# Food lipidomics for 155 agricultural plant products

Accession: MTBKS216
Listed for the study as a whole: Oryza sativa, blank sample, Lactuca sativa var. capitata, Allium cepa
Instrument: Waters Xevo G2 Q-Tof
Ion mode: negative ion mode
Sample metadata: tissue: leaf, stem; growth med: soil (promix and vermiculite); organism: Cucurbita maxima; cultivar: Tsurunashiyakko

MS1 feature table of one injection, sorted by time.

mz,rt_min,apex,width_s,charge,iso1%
197.813,10.13,4.8e2,2,-,-
694.451,10.13,3.3e2,3,-,-
937.543,10.14,4.3e2,2,-,-
320.719,10.14,3.3e2,2,-,-
144.882,10.14,3.2e2,2,-,-
696.463,10.14,2.1e2,2,-,-
195.814,10.14,5.5e2,6,-,-
139.007,10.15,1.9e2,2,-,-
123.052,10.16,6.4e2,2,-,-
697.483,10.16,3.4e2,5,-,-
320.724,10.16,2.9e2,1,-,-
937.526,10.16,4.5e2,2,-,-
127.052,10.16,2.4e2,2,-,-
324.713,10.16,2.3e2,4,-,-
124.055,10.16,2.0e2,4,-,-
142.888,10.17,3.1e2,2,-,-
257.824,10.17,2.1e2,2,-,-
485.286,10.17,3.5e2,4,-,-
199.806,10.17,3.3e2,1,-,-
197.809,10.18,6.4e2,2,-,-
696.476,10.18,2.1e2,2,-,-
148.050,10.19,3.3e2,2,-,-
322.718,10.19,2.9e2,2,-,-
953.517,10.20,2.1e2,2,-,-
144.884,10.20,4.3e2,3,-,-
120.053,10.20,2.2e2,2,-,-
139.005,10.22,3.7e2,1,-,-
754.424,10.22,2.3e2,2,-,-
123.057,10.22,3.1e2,2,-,-
320.717,10.23,3.8e2,2,-,-
732.438,10.23,3.4e2,2,-,-
754.434,10.23,2.2e2,3,-,-
670.453,10.23,7.7e2,5,-,-
219.847,10.23,3.8e2,1,-,-
693.461,10.24,7.0e2,2,-,-
142.881,10.24,5.5e2,4,-,-
197.810,10.24,4.3e2,3,-,-
106.040,10.24,4.2e2,2,-,-
771.409,10.24,3.5e2,2,-,-
696.479,10.25,5.2e2,1,-,-
672.470,10.25,4.4e2,7,-,-
148.051,10.25,2.2e2,2,-,-
146.963,10.25,2.8e2,2,-,-
697.476,10.26,5.6e2,3,-,-
124.049,10.26,2.2e2,2,-,-
144.884,10.27,4.2e2,2,-,-
111.016,10.27,4.2e2,2,-,-
692.448,10.27,4.2e2,3,-,-
791.407,10.27,2.6e2,2,-,-
939.556,10.28,3.8e2,4,-,-
324.715,10.28,2.7e2,3,-,-
951.517,10.28,2.3e2,2,-,-
767.415,10.28,2.2e2,2,-,-
195.809,10.28,4.0e2,3,-,-
701.723,10.28,3.2e2,3,-,-
320.719,10.28,3.8e2,4,-,-
157.931,10.28,3.2e2,2,-,-
937.549,10.29,5.6e2,7,-,-
219.845,10.29,3.6e2,2,-,-
197.809,10.30,4.3e2,4,-,-
789.412,10.30,3.0e2,3,-,-
199.807,10.30,2.3e2,2,-,-
120.059,10.31,4.6e2,1,-,-
146.881,10.31,2.5e2,3,-,-
158.978,10.31,4.1e2,1,-,-
485.275,10.31,2.9e2,2,-,-
694.456,10.32,4.4e2,7,-,-
142.884,10.32,4.2e2,2,-,-
937.530,10.32,3.1e2,2,-,-
692.445,10.32,2.7e2,2,-,-
430.630,10.32,2.3e2,3,-,-
697.488,10.33,3.5e2,3,-,-
106.041,10.33,5.2e2,2,-,-
939.554,10.33,2.0e2,6,-,-
754.426,10.33,4.1e2,2,-,-
123.055,10.33,2.9e2,1,-,-
732.451,10.34,5.1e2,2,-,-
142.879,10.35,3.8e2,3,-,-
672.466,10.35,3.1e2,2,-,-
672.474,10.36,5.3e2,3,-,-
938.546,10.36,5.1e2,2,-,-
255.829,10.36,3.8e2,1,-,-
100.930,10.36,3.2e2,2,-,-
695.472,10.37,3.8e2,4,1,60
182.839,10.37,2.6e2,5,-,-
112.994,10.37,2.6e2,1,-,-
257.813,10.37,2.1e2,2,-,-
164.835,10.37,2.1e2,2,-,-
673.487,10.37,1.9e2,2,-,-
691.434,10.37,7.5e2,4,-,-
144.881,10.37,6.7e2,2,-,-
769.453,10.37,2.0e2,2,-,-
134.037,10.38,2.3e2,3,-,-
938.535,10.38,3.7e2,3,-,-
320.714,10.39,4.5e2,4,-,-
146.966,10.39,3.6e2,3,-,-
695.454,10.39,4.5e2,3,-,-
322.717,10.39,2.7e2,2,-,-
197.808,10.39,4.4e2,4,-,-
697.488,10.40,5.1e2,1,-,-
672.483,10.40,2.8e2,2,-,-
754.438,10.41,3.4e2,2,-,-
110.030,10.41,2.0e2,2,-,-
697.474,10.42,3.6e2,3,-,-
127.051,10.42,2.3e2,5,-,-
951.520,10.43,3.0e2,5,-,-
727.416,10.43,2.2e2,2,-,-
137.038,10.44,2.5e2,3,-,-
107.028,10.44,2.3e2,1,-,-
158.974,10.44,4.1e2,3,-,-
691.444,10.45,6.4e2,4,-,-
672.473,10.46,4.1e2,2,-,-
197.807,10.46,4.0e2,4,-,-
670.456,10.47,6.2e2,1,-,-
199.801,10.47,3.0e2,2,-,-
485.283,10.47,2.6e2,3,-,-
162.894,10.47,2.3e2,3,-,-
937.528,10.47,4.1e2,4,-,-
320.723,10.47,3.2e2,3,-,-
727.408,10.47,2.0e2,2,-,-
142.882,10.48,4.0e2,2,-,-
144.876,10.48,3.3e2,1,-,-
673.479,10.49,4.6e2,2,-,-
219.845,10.49,4.5e2,2,-,-
324.716,10.49,4.3e2,1,-,-
692.443,10.49,3.9e2,4,-,-
699.508,10.49,2.2e2,3,-,-
697.483,10.49,4.8e2,2,-,-
137.007,10.49,2.3e2,2,-,-
791.419,10.49,2.3e2,2,-,-
695.469,10.50,6.8e2,5,-,-
144.880,10.50,3.7e2,2,-,-
672.461,10.51,3.9e2,2,-,-
124.048,10.51,2.2e2,2,-,-
756.454,10.51,2.0e2,1,-,-
320.719,10.52,6.5e2,2,-,-
322.715,10.52,4.5e2,3,-,-
144.882,10.52,4.3e2,1,-,-
160.840,10.52,4.0e2,1,-,-
124.059,10.53,2.1e2,2,-,-
142.880,10.53,4.9e2,3,-,-
694.465,10.53,4.9e2,3,-,-
672.471,10.54,4.6e2,3,-,-
756.445,10.54,2.0e2,2,-,-
670.452,10.54,6.0e2,3,-,-
124.049,10.54,2.8e2,2,-,-
130.045,10.55,3.4e2,1,-,-
182.837,10.55,2.5e2,2,-,-
694.452,10.56,4.6e2,4,-,-
142.882,10.56,2.9e2,3,-,-
698.477,10.56,2.5e2,2,-,-
137.035,10.56,3.3e2,1,-,-
791.420,10.57,2.5e2,1,-,-
672.466,10.57,6.6e2,2,-,-
937.532,10.58,4.5e2,2,-,-
134.036,10.58,2.4e2,2,-,-
751.397,10.58,2.0e2,2,-,-
195.811,10.58,4.5e2,3,-,-
697.468,10.58,3.2e2,2,-,-
157.932,10.58,2.8e2,1,-,-
696.474,10.59,4.5e2,4,-,-
158.977,10.59,4.4e2,2,-,-
187.935,10.59,2.8e2,2,-,-
130.039,10.60,3.8e2,2,-,-
187.943,10.60,2.1e2,2,-,-
197.807,10.60,4.9e2,2,-,-
756.437,10.60,2.0e2,2,-,-
695.466,10.61,7.1e2,2,-,-
106.040,10.61,5.6e2,3,-,-
124.052,10.61,2.2e2,2,-,-
732.449,10.62,3.7e2,3,-,-
182.837,10.62,3.2e2,3,-,-
123.059,10.62,2.8e2,3,-,-
221.841,10.62,2.6e2,3,-,-
106.042,10.62,2.5e2,4,-,-
951.516,10.62,2.0e2,2,1,67
226.896,10.62,3.0e2,2,-,-
789.413,10.62,2.3e2,3,-,-
670.458,10.62,7.4e2,6,-,-
938.533,10.63,2.8e2,2,-,-
672.476,10.64,4.0e2,5,-,-
201.956,10.64,2.8e2,4,-,-
937.540,10.64,5.2e2,3,-,-
754.442,10.64,2.0e2,2,-,-
673.475,10.65,7.8e2,1,-,-
695.456,10.65,3.4e2,2,-,-
322.713,10.65,3.4e2,1,-,-
377.274,10.65,3.1e2,1,-,-
696.476,10.65,2.3e2,1,-,-
160.844,10.65,2.7e2,2,-,-
694.459,10.66,2.9e2,5,-,-
485.280,10.66,2.3e2,3,-,-
197.808,10.66,6.4e2,2,-,-
112.984,10.66,1.9e2,2,-,-
110.039,10.67,2.2e2,4,-,-
142.880,10.67,3.3e2,3,-,-
691.442,10.67,7.4e2,6,-,-
139.007,10.67,3.6e2,2,-,-
697.481,10.68,4.3e2,3,-,-
144.884,10.68,3.4e2,4,-,-
